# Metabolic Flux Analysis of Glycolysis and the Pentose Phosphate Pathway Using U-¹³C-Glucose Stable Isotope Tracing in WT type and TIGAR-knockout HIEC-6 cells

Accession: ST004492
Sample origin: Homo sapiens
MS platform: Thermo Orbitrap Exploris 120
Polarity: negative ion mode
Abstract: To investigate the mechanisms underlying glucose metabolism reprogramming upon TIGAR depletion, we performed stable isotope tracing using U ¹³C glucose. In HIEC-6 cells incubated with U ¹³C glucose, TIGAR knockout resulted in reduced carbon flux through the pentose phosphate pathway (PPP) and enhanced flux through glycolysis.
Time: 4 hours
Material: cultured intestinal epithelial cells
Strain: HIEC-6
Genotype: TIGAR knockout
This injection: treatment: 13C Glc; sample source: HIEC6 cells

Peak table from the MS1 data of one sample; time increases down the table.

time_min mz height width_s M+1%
2.79 149.9931 2.2e5 8 -
2.80 91.0311 1.3e6 3 13
2.80 187.0419 1.2e6 3 10
2.80 204.0481 1.1e6 4 5
2.80 78.9189 7.9e5 2 -
2.80 80.9168 7.4e5 3 -
2.80 202.0788 5.8e5 7 -
2.80 203.0866 4.3e5 5 -
2.80 246.9781 3.5e5 3 -
2.80 237.9858 3.3e5 4 -
2.80 90.0188 3.1e5 2 -
2.80 74.0239 3.1e5 4 -
2.80 212.7857 2.9e5 3 -
2.80 227.0324 1.8e5 2 -
2.80 241.9938 7.7e5 4 -
2.80 214.7831 5.2e5 3 -
2.80 216.7807 4.8e5 3 -
2.80 130.0510 2.8e5 4 -
2.80 209.7874 1.9e5 2 -
2.80 218.7781 1.7e5 2 -
2.81 207.0582 1.8e6 4 -
2.81 180.8421 5.4e5 1 -
2.81 240.9959 5.0e5 4 -
2.81 178.8441 4.6e5 3 -
2.81 238.9837 4.5e5 4 -
2.81 165.8373 3.3e5 8 -
2.81 260.7304 1.7e5 2 -
2.81 258.7330 1.7e5 2 -
2.81 90.0278 5.7e5 4 -
2.81 250.0236 2.0e5 7 -
2.81 174.0375 4.0e5 7 -
2.83 207.9753 4.8e5 9 -
2.83 184.9287 2.4e5 8 -
2.83 208.9731 7.0e5 9 -
2.83 119.9470 2.3e5 14 -
2.84 130.0874 1.1e6 10 -
2.85 141.0169 1.3e6 2 -
2.85 205.9631 2.3e5 10 -
2.86 168.8362 5.4e5 4 -
2.86 165.8373 2.4e5 2 -
2.86 209.9707 1.8e5 9 -
2.87 141.0169 1.5e6 1 -
2.87 85.0043 3.6e5 18 -
2.88 146.9660 3.1e5 3 -
2.89 179.0561 1.9e5 7 -
2.89 170.8332 7.4e5 13 -
2.89 103.0401 2.7e5 2 -
2.90 73.0295 2.9e5 4 -
2.90 91.0305 2.1e5 1 -
2.90 221.0529 2.3e5 5 -
2.91 158.9391 1.5e6 5 -
2.91 168.8362 4.6e5 4 -
2.91 215.0328 2.1e5 5 -
2.92 89.0244 1.8e6 8 -
2.92 114.9493 2.3e5 1 -
2.95 143.9915 2.1e5 11 -
2.97 191.9838 5.9e5 12 -
2.97 146.9660 3.7e5 4 -
2.99 168.8362 4.5e5 2 -
2.99 198.0747 3.3e5 1 -
2.99 158.9391 1.7e6 2 -
3.00 201.0255 6.1e5 9 -
3.00 142.9249 1.9e5 22 -
3.01 117.9287 5.3e5 10 -
3.02 130.0874 8.7e5 14 -
3.02 274.0609 3.2e5 4 16
3.02 293.0316 1.4e6 5 10
3.02 198.0747 1.0e6 3 9
3.02 232.0125 5.9e5 5 10
3.02 255.1326 5.2e5 4 -
3.02 289.0704 4.8e5 4 12
3.02 432.0920 2.8e5 4 -
3.02 253.1445 2.2e5 6 -
3.02 174.0303 1.9e5 6 -
3.02 513.0976 1.8e5 5 -
3.03 326.0450 1.2e6 3 9
3.03 268.9871 5.7e5 5 10
3.03 100.9336 4.6e5 4 -
3.03 226.9765 2.8e5 4 -
3.03 258.0833 2.0e5 5 -
3.03 117.0751 1.0e6 4 9
3.03 139.9846 5.9e5 3 -
3.03 349.0914 4.6e5 4 -
3.03 209.1547 4.4e5 6 -
3.03 233.0104 4.3e5 5 11
3.03 407.1470 3.2e5 3 16
3.03 325.0471 2.4e5 4 20
3.03 298.1296 2.2e5 6 -
3.03 265.1479 2.1e5 5 17
3.03 248.9367 2.1e5 4 -
3.03 210.9630 2.1e5 4 -
3.03 351.0867 1.9e5 4 23
3.04 246.9397 1.2e6 4 -
3.04 251.0209 6.0e5 5 -
3.04 191.9838 5.9e5 4 -
3.04 208.9659 5.6e5 5 -
3.04 146.9660 4.5e5 5 -
3.04 292.0337 4.0e5 6 13
3.04 271.9616 2.9e5 4 -
3.04 201.0493 2.0e5 5 -
3.04 293.1752 1.9e5 5 19
3.04 198.0748 9.3e5 4 10
3.04 85.0043 4.4e5 9 -
3.04 117.9287 4.9e5 1 -
3.05 160.9355 8.0e5 27 -
3.05 159.9392 4.2e5 9 8
3.05 165.8373 3.4e5 9 -
3.05 114.9493 3.3e5 8 -
3.05 211.0386 1.7e5 2 -
3.07 170.9969 3.0e5 2 -
3.07 134.0472 1.9e5 13 -
3.09 163.8403 3.9e5 12 -
3.09 135.8948 2.9e5 4 8
3.09 85.0043 2.5e5 2 -
3.10 116.9725 3.6e5 3 -
3.10 216.8538 3.6e5 4 -
3.10 304.9790 1.9e5 12 -
3.11 136.8917 8.9e5 4 -
3.12 146.9660 3.6e5 4 -
3.12 117.9287 9.3e5 6 8
3.12 161.9136 5.1e5 1 -
3.12 114.9341 4.2e5 5 -
3.12 165.8373 4.2e5 8 -
3.12 154.9474 4.0e5 1 -
3.12 172.9579 2.9e5 1 -
3.12 187.8847 2.8e5 6 -
3.12 92.9280 2.0e5 4 -
3.12 157.0134 2.0e5 1 -
3.12 272.8832 1.9e5 1 -
3.12 189.8818 1.8e5 5 -
3.13 211.9292 4.4e5 11 7
3.13 118.9269 2.4e5 2 -
3.14 136.8917 6.0e5 10 -
3.14 190.9860 3.0e5 29 -
3.15 168.8362 4.5e5 3 -
3.16 170.8332 6.5e5 1 -
3.16 85.0043 2.8e5 5 -
3.16 199.0724 2.4e5 2 12
3.17 146.9660 3.3e5 2 -
3.17 92.0345 1.1e6 2 -
3.17 117.9287 5.0e5 4 -
3.17 172.8302 3.6e5 8 -
3.17 163.8403 3.1e5 6 -
3.17 218.9583 3.0e5 32 -
3.17 317.9768 2.5e5 12 -
3.17 174.8292 1.8e5 7 -
3.18 201.0255 8.7e5 16 8
3.18 217.0030 1.4e6 17 -
3.18 168.8362 3.7e5 2 -
3.19 236.9713 1.7e6 22 -
3.19 159.9392 3.9e5 7 -
3.19 114.9493 3.0e5 2 -
3.19 146.9660 3.3e5 2 -
3.19 290.0180 2.0e5 4 14
3.20 291.0159 5.6e5 4 12
3.20 266.9714 3.4e5 4 8
3.20 346.0580 2.9e5 3 16
3.20 322.0137 2.3e5 2 12
3.20 196.0591 2.1e5 4 10
3.20 242.9269 1.1e6 4 6
3.20 159.9392 4.0e5 11 -
3.20 206.9503 1.8e5 4 -
3.21 92.0345 1.0e6 2 -
3.21 307.1122 2.8e5 6 -
3.21 249.0053 2.0e5 4 -
3.22 158.9391 1.8e6 2 -
3.22 114.9493 3.3e5 2 -
3.22 168.8362 4.6e5 2 -
3.23 170.8332 6.9e5 2 -
3.23 203.0231 1.7e5 15 -
3.23 238.9688 2.7e5 33 -
3.24 411.9355 1.7e5 12 -
3.25 116.0717 7.1e5 2 -
3.25 195.9058 5.0e5 22 -
3.26 335.9566 2.2e5 4 -
3.26 206.0492 2.2e5 2 -
3.26 284.0517 3.1e5 6 -
3.26 176.8953 1.7e5 4 -
3.27 308.9376 1.8e6 4 -
3.27 92.0345 9.7e5 3 -
3.27 130.0874 6.6e5 8 -
3.27 315.9305 2.7e5 4 -
3.27 332.9820 2.5e5 4 -
3.27 313.9336 2.3e5 4 18
3.27 310.9346 1.1e6 4 11
3.27 262.0697 1.1e6 4 14
3.27 117.9287 6.9e5 4 -
3.27 478.0792 6.6e5 3 -
3.27 89.0244 4.5e5 3 -
3.27 114.9493 3.4e5 8 -
3.27 500.0609 2.8e5 4 -
3.27 297.0053 2.5e5 4 17
3.27 118.9269 2.2e5 11 -
3.27 357.0263 9.8e5 4 -
3.27 238.0252 8.6e5 3 9
3.27 621.1137 5.2e5 3 33
3.27 100.9336 4.4e5 3 -
3.27 298.0030 3.5e5 4 -
3.27 238.9128 3.1e5 4 -
3.27 218.0225 3.0e5 5 -
